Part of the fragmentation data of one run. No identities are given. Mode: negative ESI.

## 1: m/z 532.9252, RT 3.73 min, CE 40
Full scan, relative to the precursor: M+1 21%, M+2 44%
strong (>30%): 202.0788 203.0870 201.0708
weak (<5%): 202.1030 59.0141 138.8500

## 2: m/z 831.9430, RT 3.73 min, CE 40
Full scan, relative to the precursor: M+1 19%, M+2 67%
strong (>30%): 203.0869 202.0788 201.0714
medium (5-30%): 202.0560
weak (<5%): 509.4684 640.1843

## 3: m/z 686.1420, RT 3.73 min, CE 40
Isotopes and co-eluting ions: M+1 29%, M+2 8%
strong (>30%): 203.0870 202.0788 201.0714
medium (5-30%): 78.9592
weak (<5%): 203.0524 686.1363 430.2338 69.9039 59.0136

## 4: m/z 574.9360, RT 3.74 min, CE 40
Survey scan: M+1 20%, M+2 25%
strong (>30%): 203.0872 202.0788 201.0717
weak (<5%): 59.0140

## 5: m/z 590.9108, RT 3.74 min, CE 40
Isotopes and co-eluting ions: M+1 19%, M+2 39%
strong (>30%): 202.0788 203.0870 201.0716
weak (<5%): 59.0143 185.9749

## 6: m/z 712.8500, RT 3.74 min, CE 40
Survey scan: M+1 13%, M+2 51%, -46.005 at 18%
strong (>30%): 202.0788 203.0871 201.0718
weak (<5%): 59.0140 362.0856

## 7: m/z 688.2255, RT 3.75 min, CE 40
strong (>30%): 202.0788 203.0872 201.0715
weak (<5%): 59.0141

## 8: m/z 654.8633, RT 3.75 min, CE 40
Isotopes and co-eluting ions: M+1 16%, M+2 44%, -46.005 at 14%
strong (>30%): 202.0788 203.0870 201.0717
weak (<5%): 59.0140

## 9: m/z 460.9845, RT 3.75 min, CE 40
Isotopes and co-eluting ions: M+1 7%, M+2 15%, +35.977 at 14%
strong (>30%): 203.0870 202.0788 201.0715
weak (<5%): 59.0142

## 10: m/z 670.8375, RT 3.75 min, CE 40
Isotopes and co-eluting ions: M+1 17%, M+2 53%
strong (>30%): 202.0788 203.0872 201.0715
weak (<5%): 59.0140 141.0173

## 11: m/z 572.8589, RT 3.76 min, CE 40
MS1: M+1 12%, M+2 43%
strong (>30%): 203.0870 202.0788 201.0712
medium (5-30%): 59.0140
weak (<5%): 278.9296 219.0823 141.0169

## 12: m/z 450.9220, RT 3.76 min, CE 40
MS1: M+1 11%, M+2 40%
strong (>30%): 202.0788 203.0870 201.0713
weak (<5%): 59.0140 202.0535 219.0818 156.9904

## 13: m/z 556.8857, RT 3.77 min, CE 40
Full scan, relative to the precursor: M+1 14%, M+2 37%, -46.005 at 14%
strong (>30%): 202.0788 203.0871 201.0713
weak (<5%): 59.0139 201.0493 262.9556 141.0180

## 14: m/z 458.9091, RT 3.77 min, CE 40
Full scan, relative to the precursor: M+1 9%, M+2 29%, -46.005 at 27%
strong (>30%): 202.0788 203.0870 201.0719
weak (<5%): 59.0140 262.9555

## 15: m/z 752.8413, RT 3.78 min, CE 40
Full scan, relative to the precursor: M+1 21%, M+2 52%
strong (>30%): 203.0870 202.0788 201.0717
weak (<5%): 219.0837 620.7224 202.9780 338.3523

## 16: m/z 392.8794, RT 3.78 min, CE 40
strong (>30%): 202.0788 203.0869 201.0715
medium (5-30%): 59.0138
weak (<5%): 191.0427

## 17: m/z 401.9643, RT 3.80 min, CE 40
strong (>30%): 202.0788 203.0866 201.0713
medium (5-30%): 124.0076
weak (<5%): 219.0829 202.9783

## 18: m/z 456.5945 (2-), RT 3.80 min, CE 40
strong (>30%): 202.0788 203.0871 201.0714
medium (5-30%): 78.9593
weak (<5%): 124.0073 134.0477 202.0574

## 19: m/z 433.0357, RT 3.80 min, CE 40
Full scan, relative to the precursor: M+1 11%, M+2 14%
strong (>30%): 202.0788 203.0871 201.0713
medium (5-30%): 166.0182 270.0660 124.0078 80.9655
weak (<5%): 79.9576 202.0579

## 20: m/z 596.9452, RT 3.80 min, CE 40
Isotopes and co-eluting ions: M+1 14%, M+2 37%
strong (>30%): 124.0075 203.0871 202.0788
medium (5-30%): 201.0715 271.0046 79.9573 286.9793

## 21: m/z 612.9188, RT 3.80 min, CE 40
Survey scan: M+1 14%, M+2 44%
strong (>30%): 124.0075 203.0870 202.0788 201.0713
medium (5-30%): 286.9780 79.9575

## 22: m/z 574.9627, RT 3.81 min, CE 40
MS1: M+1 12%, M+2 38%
strong (>30%): 203.0870 202.0788 124.0075 201.0713
medium (5-30%): 286.9785
weak (<5%): 79.9573 202.9782 411.9837

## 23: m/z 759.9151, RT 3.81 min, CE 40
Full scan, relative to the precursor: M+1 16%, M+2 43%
strong (>30%): 202.0788 203.0872 201.0716 124.0075
medium (5-30%): 271.0055
weak (<5%): 286.9781 203.0534

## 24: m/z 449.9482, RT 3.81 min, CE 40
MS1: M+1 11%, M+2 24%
strong (>30%): 202.0788 203.0871 124.0075 201.0717
weak (<5%): 202.1033 79.9577

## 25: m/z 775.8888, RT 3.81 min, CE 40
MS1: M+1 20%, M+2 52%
strong (>30%): 203.0869 202.0788 201.0712
medium (5-30%): 124.0074
weak (<5%): 202.9781 286.9775

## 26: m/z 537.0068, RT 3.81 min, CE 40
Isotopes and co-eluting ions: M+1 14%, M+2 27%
strong (>30%): 124.0075 203.0871 202.0788 201.0715 286.9782
weak (<5%): 79.9576 437.2156

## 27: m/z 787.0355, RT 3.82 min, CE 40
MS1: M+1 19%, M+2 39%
strong (>30%): 124.0074 202.0788 203.0869 286.9780 201.0714
medium (5-30%): 411.9893
weak (<5%): 287.0185

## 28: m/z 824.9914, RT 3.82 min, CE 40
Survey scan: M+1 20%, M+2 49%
strong (>30%): 202.0788 203.0872 124.0075 201.0716
medium (5-30%): 286.9785 202.0558 449.9471
weak (<5%): 753.8311 606.9773 418.3187 325.0337 82.0497

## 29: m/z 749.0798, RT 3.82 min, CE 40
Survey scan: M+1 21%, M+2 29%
strong (>30%): 124.0074 249.0221
medium (5-30%): 203.0869 202.0788 201.0713 374.0357
weak (<5%): 499.0497

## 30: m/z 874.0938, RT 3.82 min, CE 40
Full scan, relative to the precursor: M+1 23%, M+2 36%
strong (>30%): 124.0075 249.0222
medium (5-30%): 202.0788 203.0871 499.0514 374.0369 201.0717

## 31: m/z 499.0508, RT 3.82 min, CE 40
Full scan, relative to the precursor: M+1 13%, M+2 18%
strong (>30%): 124.0075
medium (5-30%): 249.0223 202.0788 203.0872
weak (<5%): 201.0716 79.9574

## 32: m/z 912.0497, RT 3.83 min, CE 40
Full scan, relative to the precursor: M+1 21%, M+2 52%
strong (>30%): 202.0788 203.0870 124.0075 286.9788 201.0714
medium (5-30%): 411.9911 537.0057
weak (<5%): 102.0917 723.0365 402.3280 129.9380 234.9914 202.0570

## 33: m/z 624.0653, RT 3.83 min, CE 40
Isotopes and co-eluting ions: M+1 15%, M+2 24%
strong (>30%): 124.0074 249.0222
medium (5-30%): 202.0788 203.0867 201.0719

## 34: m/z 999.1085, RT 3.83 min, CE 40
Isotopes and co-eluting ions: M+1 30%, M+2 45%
strong (>30%): 124.0075 203.0868 202.0788 249.0223 499.0515
medium (5-30%): 201.0716 374.0396
weak (<5%): 624.0648

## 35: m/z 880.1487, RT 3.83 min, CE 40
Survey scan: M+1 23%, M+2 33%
strong (>30%): 203.0866 202.0788 124.0075 201.0717 249.0222
medium (5-30%): 499.0523 374.0357
weak (<5%): 776.3586 251.8132 186.2331 90.9923 119.8890

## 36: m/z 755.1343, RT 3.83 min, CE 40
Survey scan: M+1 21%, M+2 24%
strong (>30%): 202.0788 203.0869 124.0074 201.0716 249.0225
weak (<5%): 174.8328 321.0805 118.0071 70.9592

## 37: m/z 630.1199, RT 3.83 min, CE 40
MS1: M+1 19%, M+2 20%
strong (>30%): 124.0076 202.0788 203.0869 249.0223 201.0714
weak (<5%): 269.7086 365.7657 402.0543

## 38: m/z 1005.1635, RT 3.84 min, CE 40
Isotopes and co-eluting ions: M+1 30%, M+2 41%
strong (>30%): 203.0871 202.0788 124.0076 201.0716
medium (5-30%): 249.0219 499.0533
weak (<5%): 374.0378 333.8095 369.1122 819.6797 179.1181

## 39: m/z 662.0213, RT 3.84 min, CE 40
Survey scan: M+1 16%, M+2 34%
strong (>30%): 202.0788 203.0868 124.0074 201.0717
medium (5-30%): 286.9780
weak (<5%): 158.0002

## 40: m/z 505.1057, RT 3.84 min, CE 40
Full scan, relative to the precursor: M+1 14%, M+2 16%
strong (>30%): 124.0074 202.0788 203.0870
medium (5-30%): 201.0714 249.0213
weak (<5%): 79.9577 360.9835 307.0866

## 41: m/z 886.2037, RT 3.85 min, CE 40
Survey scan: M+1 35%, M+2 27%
strong (>30%): 203.0869 202.0788 201.0720
medium (5-30%): 124.0075 249.0228
weak (<5%): 374.0395 375.9214 491.6505 870.7701 576.7717 235.0439 265.2024 130.8341 154.0626

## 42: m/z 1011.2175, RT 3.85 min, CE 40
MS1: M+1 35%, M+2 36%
strong (>30%): 202.0788 203.0869 201.0713
medium (5-30%): 124.0075 249.0219 499.0517
weak (<5%): 976.7188 202.2164 601.3578 387.9563 109.8641

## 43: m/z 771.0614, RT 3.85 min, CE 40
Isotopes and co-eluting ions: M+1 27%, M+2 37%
strong (>30%): 202.0788 203.0867 201.0714
medium (5-30%): 124.0075 271.0040
weak (<5%): 219.0834 337.6766 350.3496

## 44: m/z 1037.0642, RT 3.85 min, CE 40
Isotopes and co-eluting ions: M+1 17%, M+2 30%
strong (>30%): 203.0870 202.0788 201.0714
medium (5-30%): 124.0072 286.9799 537.0068 411.9911
weak (<5%): 266.1074 203.0521 694.6123 390.4289

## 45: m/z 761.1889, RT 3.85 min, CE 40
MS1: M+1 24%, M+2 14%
strong (>30%): 203.0868 202.0788 201.0710
medium (5-30%): 124.0077 249.0247
weak (<5%): 630.4866 606.8836 248.9944 87.8624

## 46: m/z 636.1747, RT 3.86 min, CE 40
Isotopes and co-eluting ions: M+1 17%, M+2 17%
strong (>30%): 202.0788 203.0870 201.0717
medium (5-30%): 124.0075 249.0235
weak (<5%): 219.0818 65.9653 71.9451

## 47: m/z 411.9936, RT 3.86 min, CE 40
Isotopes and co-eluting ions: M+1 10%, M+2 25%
strong (>30%): 202.0788 203.0871 124.0075 201.0714
medium (5-30%): 79.9577
weak (<5%): 203.0513 110.0379 271.9238 203.2512 378.7664 346.2517 202.0547

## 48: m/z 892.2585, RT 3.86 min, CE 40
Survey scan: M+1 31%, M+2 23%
strong (>30%): 202.0788 203.0872 201.0716
medium (5-30%): 124.0077
weak (<5%): 226.1162 249.0221 309.7718

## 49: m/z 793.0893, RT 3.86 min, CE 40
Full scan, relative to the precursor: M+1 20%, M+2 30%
strong (>30%): 202.0788 203.0872 201.0712 124.0078
medium (5-30%): 417.9989 286.9789 271.0063
weak (<5%): 411.9906 384.4703 655.3972 377.1461 425.2220 337.1975 409.4437

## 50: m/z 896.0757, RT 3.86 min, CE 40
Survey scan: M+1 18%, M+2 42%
strong (>30%): 203.0865 202.0788 271.0037 124.0074 201.0710
medium (5-30%): 396.0171 521.0315
weak (<5%): 99.0534 632.0922 104.8641 64.9766 197.0244 531.9126 224.8329

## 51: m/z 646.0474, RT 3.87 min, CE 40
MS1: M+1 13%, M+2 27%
strong (>30%): 202.0788 203.0870 124.0074 271.0042 201.0718
weak (<5%): 61.0777

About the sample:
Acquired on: Thermo Orbitrap Exploris 120
Run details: run type: pooled QC; material: Colon; chromatography: HILIC; Premier ZHILIC column (2.1 × 100 mm, 1.7 μm)
Dataset: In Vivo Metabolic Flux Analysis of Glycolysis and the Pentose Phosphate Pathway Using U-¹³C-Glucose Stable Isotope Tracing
